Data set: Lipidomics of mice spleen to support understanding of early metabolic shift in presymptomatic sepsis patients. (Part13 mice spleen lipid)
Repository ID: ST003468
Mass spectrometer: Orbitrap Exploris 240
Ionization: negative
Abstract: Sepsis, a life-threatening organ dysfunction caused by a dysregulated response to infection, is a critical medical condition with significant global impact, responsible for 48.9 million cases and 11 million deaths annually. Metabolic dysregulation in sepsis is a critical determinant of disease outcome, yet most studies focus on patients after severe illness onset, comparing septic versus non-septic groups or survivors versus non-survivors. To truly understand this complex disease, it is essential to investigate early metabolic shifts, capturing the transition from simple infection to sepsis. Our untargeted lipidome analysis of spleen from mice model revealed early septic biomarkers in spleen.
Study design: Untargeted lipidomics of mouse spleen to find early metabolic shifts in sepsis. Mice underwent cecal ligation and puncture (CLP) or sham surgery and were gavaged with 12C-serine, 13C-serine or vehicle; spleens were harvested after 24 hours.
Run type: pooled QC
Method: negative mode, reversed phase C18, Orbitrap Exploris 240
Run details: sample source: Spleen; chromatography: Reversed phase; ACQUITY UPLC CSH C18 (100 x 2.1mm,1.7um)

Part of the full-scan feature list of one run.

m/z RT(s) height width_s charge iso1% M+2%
371.066 256 5.8e5 5 1 31 -
846.009 256 3.5e5 4 1 59 59
814.033 256 3.4e5 6 1 36 -
298.047 256 3.3e5 5 - - -
746.167 256 3.3e5 4 1 69 -
797.167 256 3.2e5 4 1 48 -
823.062 256 3.1e5 5 1 44 22
224.027 256 3.1e5 5 - - -
844.012 256 2.6e5 3 1 56 -
873.162 256 2.6e5 5 1 69 -
299.043 256 2.5e5 4 - - -
833.041 256 2.4e5 5 - - -
595.101 257 6.8e5 6 1 56 36
731.156 257 3.0e5 4 1 63 60
793.502 258 2.4e6 5 1 50 13
859.111 258 7.0e5 5 1 59 57
781.094 258 5.6e5 3 1 66 78
785.089 258 4.4e5 9 1 52 43
815.081 259 1.5e6 5 1 71 60
834.005 259 1.3e6 4 1 68 91
844.036 259 5.8e5 3 1 63 46
655.067 260 5.7e5 5 1 67 49
715.126 260 3.9e5 6 1 70 -
771.126 260 3.0e5 6 - - -
878.142 261 6.1e5 4 - - -
867.518 261 3.6e5 5 1 54 -
580.071 261 2.9e5 5 - - -
938.091 262 4.6e5 8 1 74 85
579.070 262 4.6e5 5 - - -
935.067 262 3.3e5 5 - - -
974.023 262 2.5e5 5 1 83 -
781.115 262 7.3e5 6 1 47 34
854.498 262 3.1e5 5 1 51 -
965.081 262 2.8e5 3 1 84 73
924.037 263 1.7e6 6 1 78 96
849.111 263 1.4e6 5 1 67 69
731.066 263 1.3e6 5 1 64 55
461.116 263 1.2e6 5 1 45 28
780.117 263 5.0e5 6 - - -
819.517 263 4.3e5 6 - - -
731.176 263 2.7e5 12 - - -
963.992 263 2.5e5 6 1 97 -
507.121 263 5.8e5 7 1 44 27
934.066 263 5.5e5 6 - - -
869.009 263 4.1e5 7 1 76 -
431.033 263 3.5e5 6 1 30 -
930.058 264 3.8e5 7 1 63 61
936.065 264 2.8e5 5 - - -
857.129 264 2.7e5 5 1 59 -
880.118 264 2.4e5 7 - - -
905.978 265 1.3e6 8 1 69 80
903.979 265 1.0e6 8 1 63 -
1489.286 265 9.5e5 3 1 73 63
779.115 265 6.9e5 7 - - -
1487.286 265 6.1e5 3 1 104 -
744.227 265 4.8e5 7 - - -
787.148 265 4.7e5 7 1 68 -
1398.236 265 3.5e5 3 1 106 100
881.036 265 3.4e5 7 - - -
912.013 265 3.1e5 8 1 76 -
919.166 265 2.9e5 7 - - -
653.087 265 1.3e6 5 1 52 36
871.007 265 5.7e5 8 1 63 -
821.123 265 4.2e5 5 1 74 38
879.195 265 3.9e5 4 1 87 83
965.992 265 3.4e5 8 - - -
203.074 265 3.3e5 10 - - -
873.046 265 3.2e5 7 1 64 53
879.039 265 2.6e5 7 - - -
815.140 265 2.5e5 6 - - -
202.079 266 2.6e6 10 1 14 -
717.104 266 1.7e6 8 1 58 43
801.136 266 1.2e6 12 1 49 -
888.011 266 1.2e6 12 1 60 49
824.146 266 1.1e6 10 1 81 85
1339.267 266 1.0e6 3 1 62 48
886.013 266 8.9e5 12 1 72 -
719.148 266 7.5e5 8 1 69 84
1338.267 266 6.7e5 3 - - -
1248.219 266 5.7e5 3 1 89 62
761.148 266 5.3e5 8 1 76 53
299.027 266 5.2e5 6 1 27 -
1337.267 266 4.7e5 3 - - -
581.049 266 3.6e5 8 1 56 -
848.043 266 3.5e5 5 - - -
447.064 266 3.1e5 8 - - -
1247.219 266 2.9e5 4 - - -
599.059 266 2.8e5 4 1 54 -
860.065 267 2.3e6 9 1 78 53
297.047 267 1.9e6 7 1 20 13
371.066 267 1.3e6 6 1 33 18
722.050 267 6.6e5 6 1 74 50
373.045 267 5.0e5 5 - - -
567.088 267 5.0e5 5 1 48 -
820.133 267 4.0e5 6 - - -
374.045 267 3.1e5 3 - - -
225.008 267 2.6e5 4 - - -
784.050 267 1.4e6 5 1 75 55
1027.160 267 1.3e6 4 1 61 38
1026.162 267 1.2e6 4 - - -
